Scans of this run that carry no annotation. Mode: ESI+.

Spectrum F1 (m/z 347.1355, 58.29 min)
```
57.0530 = 6
102.1170 = 3
106.9690 = 2
110.8460 = 4
126.9741 = 2
158.9011 = 4
186.8231 = 2
189.8650 = 2
200.0530 = 3
200.9411 = 5
202.8400 = 2
205.9531 = 6
206.9280 = 4
210.9340 = 5
215.0840 = 4
216.1110 = 3
219.1730 = 5
222.2770 = 9
223.9260 = 35
228.9270 = 3
241.2050 = 4
251.0570 = 4
256.8120 = 3
257.8070 = 3
266.8860 = 2
267.2500 = 3
274.9620 = 3
286.9150 = 4
291.0550 = 5
301.0160 = 12
303.0911 = 2
305.3270 = 2
309.1460 = 6
319.0800 = 4
329.2031 = 5
347.1310 = 100
```

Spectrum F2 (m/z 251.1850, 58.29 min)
```
56.9640 = 64
58.9351 = 93
59.9240 = 28
83.0550 = 10
95.8740 = 10
99.1140 = 13
101.1110 = 19
117.0910 = 14
120.0220 = 15
121.1481 = 11
122.9810 = 21
125.0610 = 5
128.0200 = 9
135.8570 = 6
136.9491 = 8
140.0821 = 19
149.1340 = 15
149.8330 = 9
150.1391 = 10
154.0900 = 8
161.1880 = 7
169.9990 = 9
178.1080 = 10
179.1010 = 9
191.1890 = 11
192.1320 = 8
192.9981 = 22
195.9901 = 54
201.0100 = 6
206.1971 = 22
208.0011 = 20
216.1571 = 5
224.0511 = 43
228.9470 = 54
233.8990 = 11
235.1981 = 100
```

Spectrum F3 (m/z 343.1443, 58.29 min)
```
68.9700 = 9
72.8751 = 64
74.0290 = 7
81.1130 = 5
83.1010 = 10
84.1130 = 7
85.0331 = 12
87.9961 = 5
91.0740 = 69
92.1231 = 11
92.9450 = 19
99.9710 = 10
101.0131 = 18
103.0610 = 6
105.0731 = 58
110.9621 = 8
115.1200 = 9
135.0190 = 7
158.9070 = 5
160.8380 = 7
163.0810 = 100
167.0100 = 5
191.1810 = 6
200.1920 = 5
201.9430 = 48
220.0930 = 48
254.9220 = 5
257.9350 = 5
283.0011 = 7
284.7560 = 5
299.8120 = 5
301.1190 = 7
325.1451 = 7
326.2070 = 12
326.8690 = 32
327.1900 = 8
```

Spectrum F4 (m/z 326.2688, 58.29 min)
```
56.9710 = 20
58.9051 = 100
70.0750 = 5
71.0390 = 30
88.0450 = 24
89.0140 = 21
95.0270 = 21
98.8781 = 8
106.0600 = 4
109.0300 = 9
111.1450 = 4
117.1060 = 21
121.0020 = 30
123.0680 = 5
142.1850 = 11
149.8870 = 4
153.1080 = 7
156.2051 = 8
165.0540 = 7
166.1240 = 4
174.9430 = 16
177.0431 = 7
183.0240 = 38
189.0510 = 8
194.0050 = 11
197.1410 = 4
199.2060 = 4
234.0480 = 8
236.2211 = 5
237.9860 = 11
241.8240 = 9
252.9360 = 4
262.8950 = 10
267.7501 = 4
285.2800 = 7
308.1951 = 5
```

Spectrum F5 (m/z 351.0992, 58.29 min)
```
57.0141 = 10
71.0360 = 6
73.0170 = 5
82.9960 = 7
84.0910 = 5
97.1300 = 9
98.9890 = 6
101.0320 = 100
105.0570 = 4
107.1091 = 4
108.9141 = 6
109.9980 = 5
112.9870 = 5
118.9070 = 4
120.0751 = 6
125.0581 = 7
163.9670 = 8
165.1920 = 4
172.1511 = 4
175.0840 = 4
179.0381 = 5
185.2130 = 5
192.8680 = 4
203.1300 = 4
210.0500 = 12
228.1270 = 56
239.2520 = 8
245.1581 = 8
259.0020 = 7
272.8950 = 7
274.9691 = 6
282.8541 = 8
303.2180 = 4
326.1711 = 4
333.1201 = 11
351.0951 = 42
```

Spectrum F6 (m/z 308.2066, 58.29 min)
```
56.9620 = 43
59.0090 = 54
68.9681 = 6
72.9760 = 9
81.0211 = 19
85.0810 = 9
86.9850 = 11
89.0921 = 15
90.8891 = 21
100.9970 = 100
109.0680 = 6
117.1260 = 8
120.9950 = 11
121.9971 = 18
124.9780 = 6
129.1510 = 9
144.9530 = 8
149.9580 = 7
151.0821 = 13
160.9220 = 9
171.1070 = 20
184.9810 = 8
187.9230 = 8
207.7951 = 9
210.0300 = 8
222.2380 = 9
229.8911 = 6
231.2080 = 10
240.0911 = 7
241.9820 = 8
249.0710 = 15
252.0560 = 13
262.9980 = 9
266.3180 = 6
273.1371 = 16
275.9700 = 8
```

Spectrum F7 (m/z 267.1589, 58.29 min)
```
56.9920 = 63
59.0231 = 21
66.9161 = 28
69.0300 = 15
71.0900 = 26
83.0220 = 61
84.9460 = 80
94.9550 = 45
97.0160 = 45
98.9321 = 100
103.0120 = 15
107.0820 = 20
109.0851 = 54
111.0350 = 26
112.9210 = 20
123.0790 = 25
124.9630 = 14
137.0160 = 15
147.0781 = 14
148.8941 = 16
156.9741 = 14
163.1500 = 17
164.9180 = 15
169.1040 = 18
175.2100 = 20
183.1090 = 15
184.8661 = 17
193.0661 = 37
203.1150 = 14
208.9980 = 16
225.0321 = 44
225.8691 = 32
230.9721 = 42
244.0450 = 70
248.7960 = 57
249.1660 = 100
```

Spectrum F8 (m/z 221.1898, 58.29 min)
```
73.0110 = 93
74.8880 = 4
91.0360 = 100
95.0100 = 6
136.9940 = 4
206.9430 = 3
```

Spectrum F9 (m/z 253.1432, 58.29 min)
```
56.9680 = 49
58.9940 = 12
68.9850 = 20
71.0830 = 9
81.0100 = 13
83.0610 = 19
85.0090 = 11
89.0300 = 10
93.0660 = 6
95.0090 = 18
97.0590 = 23
98.9301 = 100
100.9881 = 7
106.9940 = 11
113.1340 = 7
119.0510 = 7
122.9980 = 26
133.0301 = 6
137.0451 = 9
141.0591 = 70
149.1281 = 5
151.0091 = 11
161.0381 = 5
170.9340 = 7
175.0420 = 7
177.0671 = 9
179.1160 = 44
180.9540 = 5
195.1561 = 8
197.0600 = 78
199.1470 = 5
224.9200 = 7
225.2670 = 7
228.8240 = 6
229.9541 = 8
235.0440 = 17
```

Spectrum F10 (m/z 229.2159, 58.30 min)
```
54.9260 = 8
68.9920 = 20
83.0650 = 3
88.0040 = 6
95.0090 = 4
100.1261 = 100
108.0161 = 18
114.0800 = 13
114.9840 = 8
```

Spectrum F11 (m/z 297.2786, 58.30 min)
```
54.9341 = 25
57.0330 = 17
69.0150 = 12
71.0461 = 7
73.0410 = 12
75.0130 = 3
81.0390 = 14
83.1030 = 9
85.0230 = 4
91.0070 = 38
92.1021 = 4
92.9650 = 11
94.9401 = 3
96.9501 = 8
99.0650 = 4
101.1301 = 3
111.0371 = 10
137.1200 = 4
139.0680 = 3
210.9601 = 3
223.1201 = 4
224.9771 = 31
226.1260 = 17
227.0160 = 100
227.9200 = 5
228.9400 = 15
229.2691 = 5
251.1680 = 4
279.0970 = 4
281.0120 = 11
282.9301 = 16
```

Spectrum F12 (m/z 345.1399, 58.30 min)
```
93.0360 = 20
98.9440 = 100
101.8541 = 23
106.1360 = 15
108.0481 = 27
116.1170 = 22
121.0560 = 23
123.1650 = 20
138.9790 = 16
142.9930 = 20
159.0411 = 19
161.8890 = 17
171.8411 = 17
172.9810 = 20
176.9110 = 28
191.1470 = 17
197.0500 = 24
204.9810 = 17
218.0340 = 20
219.8261 = 30
220.2370 = 20
221.9980 = 33
222.8911 = 36
223.2080 = 15
225.2221 = 15
228.0880 = 17
246.1500 = 48
257.1541 = 16
274.8310 = 22
275.3040 = 18
290.2030 = 19
293.0220 = 15
300.2331 = 21
301.8800 = 15
311.2090 = 31
328.0100 = 16
```

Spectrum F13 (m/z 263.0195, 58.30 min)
```
56.9950 = 7
57.9710 = 4
72.0641 = 7
73.0020 = 4
75.0551 = 6
85.0980 = 4
96.9020 = 4
100.9830 = 13
114.9300 = 18
137.0730 = 7
150.1290 = 5
160.0241 = 5
161.8291 = 14
163.8851 = 6
170.8480 = 5
172.9100 = 8
173.9280 = 5
177.9320 = 6
185.9290 = 6
192.0760 = 4
195.1790 = 4
196.7760 = 7
203.9360 = 30
206.0711 = 13
218.1200 = 17
221.1870 = 8
222.0201 = 100
222.8530 = 6
227.7490 = 5
228.0550 = 4
229.1650 = 4
235.2201 = 4
235.9360 = 5
245.7270 = 6
246.1081 = 11
247.0841 = 9
```

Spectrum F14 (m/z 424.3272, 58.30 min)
```
85.9940 = 3
99.0790 = 100
119.9591 = 3
198.2000 = 8
207.2090 = 6
212.7561 = 8
219.0050 = 7
242.1681 = 4
282.0451 = 6
283.2360 = 4
300.0530 = 4
311.1770 = 6
329.2000 = 3
350.3040 = 5
352.0280 = 15
389.3410 = 3
404.3120 = 4
405.8070 = 3
```

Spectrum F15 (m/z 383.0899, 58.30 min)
```
67.0050 = 28
95.0020 = 30
95.9340 = 35
114.9620 = 25
120.9571 = 24
140.8550 = 29
149.1540 = 75
151.1300 = 23
163.8990 = 28
182.0750 = 23
184.9481 = 29
189.8790 = 24
200.8360 = 38
207.1571 = 37
223.0760 = 40
234.0090 = 29
239.2170 = 24
242.0321 = 37
248.7220 = 23
251.1131 = 40
258.8790 = 24
266.9920 = 38
275.9520 = 32
276.7110 = 38
284.2740 = 31
313.0840 = 35
320.8850 = 68
323.1950 = 28
326.8810 = 58
327.1910 = 38
337.3730 = 25
340.9320 = 30
347.2711 = 36
356.8570 = 22
365.0821 = 100
365.9781 = 28
```

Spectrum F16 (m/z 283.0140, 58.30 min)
```
54.9631 = 16
55.8901 = 3
88.1090 = 47
89.0000 = 19
142.0910 = 92
143.0681 = 100
```

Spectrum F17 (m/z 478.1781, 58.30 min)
```
72.9670 = 17
74.9421 = 8
148.9110 = 34
149.9481 = 16
150.9620 = 17
166.9570 = 47
167.9950 = 14
169.0130 = 22
221.1010 = 47
222.0220 = 13
223.0560 = 51
225.0101 = 45
225.9720 = 17
227.0450 = 46
227.8781 = 6
229.0251 = 10
239.0260 = 70
239.9411 = 28
241.0880 = 68
281.0321 = 4
282.0480 = 17
282.9550 = 16
294.9530 = 20
295.2850 = 23
296.0201 = 25
297.1451 = 86
299.0251 = 50
300.1390 = 32
301.0490 = 83
313.0750 = 6
314.9670 = 11
355.0791 = 12
356.9831 = 26
369.9320 = 5
370.3200 = 10
371.2161 = 100
```

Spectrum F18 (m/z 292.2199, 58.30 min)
```
44.9230 = 14
58.8991 = 16
68.9711 = 26
72.0920 = 17
74.0190 = 36
81.0261 = 27
95.0460 = 31
98.9021 = 28
102.0520 = 23
111.0870 = 20
123.1390 = 47
124.0171 = 22
135.9970 = 17
142.1830 = 13
143.1140 = 24
150.9990 = 20
161.1721 = 24
164.0941 = 14
167.9900 = 13
168.8570 = 17
187.0690 = 19
192.9281 = 31
200.1880 = 17
210.1060 = 13
223.2560 = 20
226.2840 = 17
231.9480 = 17
238.2730 = 16
239.0650 = 17
247.8560 = 12
249.2070 = 23
249.8700 = 18
250.2870 = 17
255.7530 = 15
268.8620 = 13
274.2050 = 100
```

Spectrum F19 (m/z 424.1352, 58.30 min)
```
57.0570 = 41
98.0901 = 30
99.0540 = 100
99.9810 = 48
100.9480 = 44
114.9720 = 20
148.9560 = 42
154.9001 = 47
168.1150 = 39
169.1400 = 25
197.2331 = 30
209.0350 = 36
210.9960 = 30
228.9800 = 20
239.0550 = 26
251.1060 = 31
263.2950 = 31
292.9141 = 32
306.9000 = 25
308.9840 = 20
315.1270 = 23
323.0870 = 36
330.3230 = 19
334.7110 = 32
335.1730 = 50
337.0440 = 20
354.7650 = 24
358.3120 = 31
361.0460 = 19
362.6540 = 21
364.4220 = 30
365.0911 = 20
368.6870 = 48
383.0550 = 25
383.9170 = 23
389.0730 = 59
```

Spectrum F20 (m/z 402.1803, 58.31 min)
```
73.0360 = 19
74.0560 = 5
91.1090 = 13
100.1250 = 19
129.1381 = 8
138.9501 = 3
148.9900 = 23
150.0970 = 8
157.0150 = 5
167.0140 = 21
168.0130 = 14
171.0981 = 21
184.9211 = 9
221.1610 = 26
222.1440 = 46
224.9810 = 87
226.0511 = 100
226.9241 = 11
228.0640 = 11
239.1160 = 54
240.0421 = 78
282.0040 = 4
295.0710 = 24
296.0681 = 90
299.0240 = 21
300.0940 = 46
313.0100 = 4
314.0731 = 18
```

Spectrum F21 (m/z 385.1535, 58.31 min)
```
72.9690 = 20
91.0600 = 25
93.1160 = 8
149.0980 = 12
151.0440 = 10
167.0640 = 28
168.1530 = 8
168.9710 = 16
218.0570 = 6
221.0810 = 40
222.1710 = 12
223.0851 = 49
225.0370 = 83
225.7630 = 10
226.1071 = 31
227.0310 = 100
228.2741 = 10
228.8371 = 27
239.0920 = 25
240.0920 = 26
241.0280 = 66
246.0160 = 15
282.8030 = 6
283.2610 = 8
295.1201 = 9
295.8791 = 13
296.9081 = 19
298.1290 = 13
298.9430 = 17
299.2531 = 7
300.0880 = 7
301.0280 = 49
314.0180 = 11
315.1840 = 6
328.1271 = 10
369.2620 = 9
```

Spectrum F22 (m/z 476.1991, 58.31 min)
```
72.9280 = 33
91.0461 = 17
149.0631 = 42
151.0531 = 26
166.8801 = 23
167.2100 = 35
168.9871 = 32
221.0770 = 38
221.9750 = 82
223.0190 = 58
224.0481 = 40
224.8291 = 25
225.8750 = 51
226.1920 = 21
227.0430 = 66
228.1260 = 28
230.1080 = 20
239.1360 = 66
240.1221 = 42
241.0881 = 66
242.1591 = 36
281.8961 = 16
287.9450 = 15
294.7400 = 24
296.0770 = 37
297.1620 = 50
298.0981 = 66
298.8481 = 18
300.0031 = 68
300.9821 = 40
301.8140 = 51
302.2210 = 49
315.9760 = 15
370.7661 = 24
371.1620 = 44
372.1090 = 100
```

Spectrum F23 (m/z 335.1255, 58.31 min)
```
56.9740 = 57
58.0440 = 26
60.0010 = 68
71.0230 = 45
72.0231 = 29
89.0851 = 51
92.0800 = 30
92.9480 = 29
112.9810 = 32
120.1570 = 30
122.0750 = 35
128.9721 = 62
137.9430 = 28
148.9131 = 100
149.9761 = 81
181.9430 = 30
192.0070 = 28
196.2480 = 30
199.0710 = 29
200.2550 = 25
217.8140 = 41
221.1960 = 42
225.1510 = 51
226.0801 = 30
251.8020 = 29
268.1630 = 58
270.1250 = 41
272.0520 = 27
275.9501 = 50
283.2231 = 64
284.9450 = 60
290.1660 = 34
307.6910 = 32
308.0650 = 26
313.0140 = 28
318.2580 = 37
```

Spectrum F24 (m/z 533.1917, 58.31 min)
```
73.0520 = 26
90.9020 = 20
92.1120 = 8
136.0930 = 7
144.8170 = 12
149.0240 = 35
167.0190 = 54
168.1540 = 8
187.1330 = 14
193.8680 = 11
221.0550 = 83
221.9960 = 40
225.0040 = 100
226.0881 = 65
238.9640 = 59
239.8250 = 7
240.1340 = 90
247.7811 = 12
270.9010 = 9
282.9690 = 7
284.9210 = 11
295.1130 = 26
296.1930 = 23
298.9720 = 30
299.9550 = 58
312.2600 = 7
354.7920 = 10
355.8960 = 19
358.7920 = 8
370.0751 = 28
424.7930 = 8
463.2770 = 6
488.0320 = 7
492.3400 = 8
516.2391 = 12
519.5001 = 10
```

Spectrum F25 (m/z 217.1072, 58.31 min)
```
77.0431 = 17
95.0640 = 100
105.0141 = 15
140.9420 = 30
161.0920 = 4
177.0490 = 3
203.0840 = 4
```

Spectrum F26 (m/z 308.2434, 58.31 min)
```
56.9430 = 41
58.8980 = 28
59.9680 = 4
69.0040 = 6
73.0340 = 30
85.0800 = 8
89.0400 = 13
93.0641 = 7
97.0800 = 6
101.0740 = 100
114.9880 = 14
121.0291 = 17
122.0110 = 5
127.0311 = 5
129.0210 = 7
140.0010 = 5
143.0010 = 5
151.0250 = 17
154.8760 = 4
156.9441 = 7
160.9170 = 7
171.1520 = 7
173.2190 = 5
185.0110 = 8
188.9050 = 5
201.0390 = 7
207.9880 = 7
212.9321 = 13
219.9370 = 5
221.0281 = 4
223.2630 = 15
242.1400 = 5
245.1300 = 5
245.9780 = 6
290.0130 = 17
291.0270 = 13
```

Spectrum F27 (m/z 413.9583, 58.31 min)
```
54.9460 = 52
56.9450 = 25
64.9470 = 42
84.8900 = 24
86.0110 = 42
90.9031 = 42
101.9090 = 61
109.0841 = 31
133.0680 = 45
134.0060 = 39
143.1880 = 39
148.0380 = 23
187.0251 = 71
210.9350 = 25
212.8760 = 53
213.9160 = 29
229.8931 = 25
256.8180 = 38
279.1461 = 25
284.2010 = 24
297.3220 = 36
298.1720 = 28
302.1171 = 33
310.1001 = 30
322.8660 = 26
324.9110 = 25
344.9060 = 45
345.8290 = 32
368.0450 = 46
373.4131 = 39
375.6800 = 27
379.0091 = 27
383.7940 = 53
386.2121 = 100
387.7680 = 27
396.2771 = 32
```

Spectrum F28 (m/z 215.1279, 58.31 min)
```
54.9110 = 37
71.9630 = 20
83.0500 = 26
91.9860 = 15
95.1170 = 14
96.9351 = 23
99.8540 = 16
110.1040 = 12
111.0760 = 22
112.0020 = 28
114.0341 = 27
115.1441 = 14
118.0510 = 15
120.0231 = 18
120.9931 = 71
122.0460 = 18
123.0010 = 100
123.9610 = 19
128.9971 = 19
132.0621 = 14
133.9390 = 43
135.1190 = 21
142.9511 = 14
145.8641 = 12
153.0251 = 15
157.8940 = 26
159.0470 = 20
159.8900 = 47
161.9601 = 13
170.0630 = 29
171.0111 = 15
172.9390 = 14
176.1761 = 13
181.1140 = 42
188.1090 = 69
198.2170 = 26
```

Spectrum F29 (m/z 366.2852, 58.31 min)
```
58.9610 = 100
68.9130 = 15
74.9281 = 13
82.8670 = 8
84.9880 = 50
96.0110 = 10
96.9451 = 26
98.9841 = 18
109.0490 = 9
111.1040 = 10
115.0700 = 12
123.0941 = 12
137.0700 = 18
151.0031 = 9
153.0300 = 17
174.8940 = 9
180.9300 = 9
197.0050 = 12
208.9460 = 13
221.0260 = 7
225.9040 = 36
237.0641 = 18
243.0440 = 14
243.9670 = 70
257.0351 = 17
268.8560 = 13
279.1081 = 14
284.9680 = 11
292.9540 = 13
295.3631 = 8
301.0410 = 8
311.2900 = 10
331.2050 = 20
331.8690 = 9
349.1160 = 19
350.0950 = 21
```

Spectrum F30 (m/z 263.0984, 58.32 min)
```
56.9310 = 25
66.9200 = 30
81.0291 = 66
83.1050 = 40
92.9231 = 33
95.0360 = 47
105.1020 = 30
109.0240 = 29
111.0051 = 24
112.0470 = 52
120.9791 = 33
123.1020 = 59
129.1161 = 29
132.9671 = 33
135.0770 = 23
137.0091 = 72
147.0481 = 28
148.0820 = 31
149.1400 = 48
157.0190 = 31
160.9711 = 54
161.8380 = 66
163.1530 = 46
165.0931 = 21
174.9750 = 66
183.1121 = 23
189.2271 = 52
193.1470 = 25
217.2260 = 30
217.9750 = 49
219.1910 = 88
221.1910 = 37
234.1641 = 22
234.9131 = 49
245.0670 = 100
246.3070 = 21
```

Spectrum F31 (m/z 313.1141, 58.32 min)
```
54.9370 = 15
81.0881 = 17
91.0480 = 100
92.0331 = 56
98.9550 = 5
149.0201 = 41
150.0220 = 32
225.1470 = 34
226.1150 = 4
```

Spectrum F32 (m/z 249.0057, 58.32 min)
```
54.9730 = 7
56.9670 = 45
59.0620 = 37
66.9931 = 6
69.0720 = 7
79.0490 = 10
83.0750 = 10
86.0940 = 13
95.0490 = 10
105.0581 = 7
115.1141 = 6
117.1390 = 6
118.0421 = 69
118.9500 = 11
120.8800 = 7
123.0941 = 11
130.9651 = 9
132.9790 = 16
137.0700 = 6
141.9980 = 10
147.0820 = 12
158.9720 = 7
160.1390 = 15
161.0990 = 81
163.0061 = 16
165.1431 = 10
175.0670 = 21
177.0070 = 6
178.8850 = 11
188.9971 = 8
191.1561 = 7
193.1060 = 100
207.1400 = 9
212.9260 = 17
213.2720 = 7
231.0701 = 10
```

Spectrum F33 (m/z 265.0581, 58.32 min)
```
54.9500 = 32
57.0280 = 100
58.9010 = 75
69.0660 = 41
82.9450 = 39
85.0720 = 39
93.0700 = 18
95.0200 = 38
97.0820 = 37
98.9771 = 38
101.0471 = 23
104.8581 = 17
107.0530 = 36
111.0360 = 25
119.0760 = 21
121.0990 = 66
122.9460 = 18
125.0911 = 23
134.9990 = 33
137.0970 = 18
148.9750 = 55
151.0111 = 16
153.0270 = 28
158.9960 = 60
162.9381 = 46
177.1230 = 66
181.0190 = 19
185.0150 = 15
205.2251 = 16
209.2100 = 30
222.0601 = 22
222.8110 = 27
223.1720 = 26
224.2281 = 22
229.1721 = 15
247.1781 = 60
```

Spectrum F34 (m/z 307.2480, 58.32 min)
```
57.0010 = 43
59.0020 = 45
70.0160 = 8
86.0750 = 9
97.0291 = 30
99.0870 = 28
100.0111 = 36
111.0230 = 14
115.0370 = 20
118.9070 = 18
119.9601 = 9
120.9560 = 100
123.0891 = 27
131.0301 = 19
134.9750 = 17
137.0540 = 14
148.9761 = 38
159.0600 = 13
161.0900 = 18
162.8351 = 10
171.9830 = 10
173.1680 = 16
176.9770 = 22
195.1490 = 8
205.2120 = 17
212.9550 = 49
217.1811 = 8
218.8601 = 7
230.9950 = 9
243.1061 = 22
246.7411 = 8
250.0281 = 15
253.0700 = 8
259.0351 = 9
260.9680 = 9
289.1880 = 27
```

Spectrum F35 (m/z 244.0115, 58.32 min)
```
54.9290 = 9
56.8940 = 24
73.0451 = 8
83.0670 = 13
93.0381 = 7
95.1040 = 17
97.0090 = 8
99.9540 = 15
107.0501 = 14
109.0611 = 16
113.0311 = 7
114.9280 = 12
115.9721 = 13
119.0950 = 8
120.9860 = 17
131.1700 = 9
134.9831 = 9
137.0520 = 14
140.0080 = 18
144.9520 = 11
149.0331 = 11
159.1461 = 23
162.1280 = 8
162.8321 = 8
163.1880 = 15
167.0800 = 8
172.9850 = 16
174.9191 = 7
176.0721 = 6
177.1870 = 13
183.2151 = 7
201.0260 = 8
205.2400 = 7
219.0381 = 12
224.0510 = 100
229.1090 = 29
```

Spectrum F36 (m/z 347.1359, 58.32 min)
```
54.9000 = 11
67.0630 = 8
71.0120 = 14
85.0150 = 8
98.9850 = 100
100.1401 = 9
104.9910 = 5
106.0870 = 7
113.0441 = 58
116.9290 = 6
121.1150 = 7
149.1980 = 12
161.0510 = 15
164.8010 = 8
168.8731 = 14
172.8450 = 8
175.1870 = 8
181.9940 = 9
196.1180 = 8
222.1130 = 7
225.0611 = 24
227.8640 = 6
244.9171 = 16
253.0501 = 7
258.9650 = 17
270.2500 = 10
271.0600 = 9
279.2520 = 11
287.8500 = 18
289.1850 = 17
289.7460 = 13
304.0730 = 9
304.9550 = 5
313.0291 = 7
319.0720 = 14
330.3180 = 9
```

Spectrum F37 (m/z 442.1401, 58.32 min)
```
58.9640 = 14
80.9830 = 11
99.0530 = 100
99.9721 = 52
102.0090 = 6
114.9870 = 8
117.1261 = 14
153.1100 = 9
163.9001 = 8
180.9510 = 8
181.9670 = 6
182.8630 = 5
216.9280 = 7
217.9750 = 8
235.1870 = 6
254.9641 = 7
269.1660 = 7
270.0261 = 7
280.3200 = 15
310.8690 = 8
314.9720 = 6
327.9311 = 10
333.8151 = 15
334.6860 = 8
335.1080 = 9
337.8430 = 15
349.8630 = 9
352.0130 = 10
352.4290 = 7
352.9481 = 18
353.2600 = 25
367.9380 = 7
391.9360 = 5
406.1501 = 6
419.2201 = 6
424.3290 = 5
```

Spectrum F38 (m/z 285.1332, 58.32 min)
```
54.9440 = 13
56.9080 = 56
70.9660 = 20
84.9430 = 10
124.8891 = 17
127.0641 = 15
142.0531 = 10
143.9090 = 12
144.8830 = 63
145.1890 = 30
159.9570 = 31
160.8690 = 74
162.9190 = 98
167.1660 = 29
171.0230 = 29
172.9821 = 23
177.1670 = 18
178.9260 = 14
182.9801 = 13
186.1160 = 18
194.9700 = 13
200.9790 = 11
215.0600 = 11
216.9330 = 91
219.0720 = 100
233.0270 = 18
235.0271 = 20
240.2510 = 10
241.1970 = 26
241.9031 = 12
244.8320 = 48
257.8701 = 9
263.1220 = 34
268.2400 = 32
268.8090 = 18
270.1360 = 19
```

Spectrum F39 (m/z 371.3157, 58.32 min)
```
70.9301 = 18
72.9930 = 79
74.0140 = 10
74.9400 = 31
83.1101 = 8
90.9721 = 100
92.0510 = 12
93.1100 = 25
95.0200 = 13
101.0430 = 13
102.0671 = 7
111.0801 = 40
112.1540 = 20
112.9160 = 10
128.0190 = 8
128.9941 = 42
129.9460 = 24
131.0140 = 17
149.0730 = 9
150.9431 = 9
168.9170 = 9
173.1090 = 12
175.2120 = 9
186.9860 = 20
268.8440 = 14
271.0270 = 21
282.9860 = 12
285.0280 = 50
286.0630 = 18
286.9621 = 90
300.9590 = 16
302.0821 = 10
303.0261 = 10
355.0980 = 37
356.8291 = 17
357.2210 = 54
```

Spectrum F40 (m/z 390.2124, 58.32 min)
```
72.0111 = 21
85.8990 = 25
90.9420 = 37
99.0231 = 56
100.9870 = 15
111.9820 = 15
128.1310 = 15
128.9601 = 57
130.0770 = 29
139.0370 = 25
143.0470 = 18
148.9041 = 15
152.1490 = 28
162.8781 = 17
168.0971 = 13
174.8740 = 13
183.0510 = 14
187.0390 = 49
201.9330 = 20
224.1631 = 20
227.9300 = 16
228.9041 = 12
242.0351 = 21
249.8510 = 23
267.1581 = 28
269.1060 = 42
271.0590 = 16
276.1620 = 22
282.8800 = 27
285.1560 = 26
301.1790 = 19
317.7570 = 30
354.9490 = 100
356.9070 = 20
372.7750 = 20
373.2610 = 61
```

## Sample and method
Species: Homo sapiens
Instrument: Orbitrap Eclipse
Study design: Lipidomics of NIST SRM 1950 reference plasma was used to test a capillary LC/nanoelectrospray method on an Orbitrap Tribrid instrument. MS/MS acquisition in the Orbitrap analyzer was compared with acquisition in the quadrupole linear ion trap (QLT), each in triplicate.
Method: MS/MS in quadrupole linear ion trap
Material: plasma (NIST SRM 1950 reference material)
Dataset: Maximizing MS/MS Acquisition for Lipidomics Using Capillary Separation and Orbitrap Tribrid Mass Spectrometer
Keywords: lipidomics, nanoLC, tribrid instrument
